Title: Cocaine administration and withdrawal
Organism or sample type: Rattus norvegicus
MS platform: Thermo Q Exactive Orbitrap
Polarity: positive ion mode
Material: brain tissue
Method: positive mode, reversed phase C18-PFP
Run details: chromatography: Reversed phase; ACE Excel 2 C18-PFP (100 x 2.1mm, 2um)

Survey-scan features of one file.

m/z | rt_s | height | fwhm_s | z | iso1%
879.1 | 178 | 1.0e5 | 2 | 1 | 32
438.8 | 178 | 8.9e4 | 2 | - | -
876.5 | 178 | 6.3e4 | 3 | - | -
934.8 | 178 | 5.3e4 | 2 | 1 | 89
874.3 | 178 | 5.2e4 | 4 | - | -
761.6 | 178 | 5.1e4 | 5 | - | -
858.2 | 178 | 4.5e4 | 2 | - | -
840.2 | 178 | 4.5e4 | 3 | - | -
953.7 | 178 | 4.3e4 | 3 | - | -
924.6 | 178 | 4.1e4 | 4 | 1 | 69
214.0 | 178 | 3.9e4 | 2 | - | -
219.1 | 178 | 3.9e4 | 6 | - | -
944.7 | 178 | 3.7e4 | 3 | - | -
587.9 | 178 | 3.6e4 | 7 | - | -
621.4 | 178 | 3.3e4 | 5 | - | -
975.0 | 178 | 3.3e4 | 3 | - | -
785.9 | 178 | 2.7e4 | 2 | - | -
740.1 | 178 | 1.2e5 | 2 | - | -
883.0 | 178 | 9.6e4 | 2 | 1 | 30
752.7 | 178 | 7.4e4 | 3 | - | -
704.2 | 178 | 7.1e4 | 4 | - | -
705.4 | 178 | 7.0e4 | 3 | - | -
588.4 | 178 | 6.9e4 | 3 | 1 | 28
750.1 | 178 | 6.4e4 | 3 | - | -
863.0 | 178 | 6.4e4 | 3 | 1 | 50
236.1 | 178 | 6.2e4 | 2 | - | -
437.3 | 178 | 4.9e4 | 3 | - | -
212.9 | 178 | 4.8e4 | 4 | - | -
827.0 | 178 | 4.5e4 | 2 | - | -
662.2 | 178 | 4.3e4 | 3 | - | -
915.9 | 178 | 3.7e4 | 3 | - | -
915.1 | 178 | 3.6e4 | 2 | - | -
940.8 | 178 | 3.6e4 | 2 | - | -
644.4 | 178 | 3.5e4 | 7 | - | -
835.0 | 178 | 3.4e4 | 9 | - | -
907.4 | 178 | 3.2e4 | 4 | 1 | 61
853.6 | 178 | 3.2e4 | 6 | - | -
890.7 | 178 | 3.2e4 | 4 | - | -
866.1 | 178 | 3.0e4 | 4 | - | -
757.9 | 178 | 2.9e4 | 2 | - | -
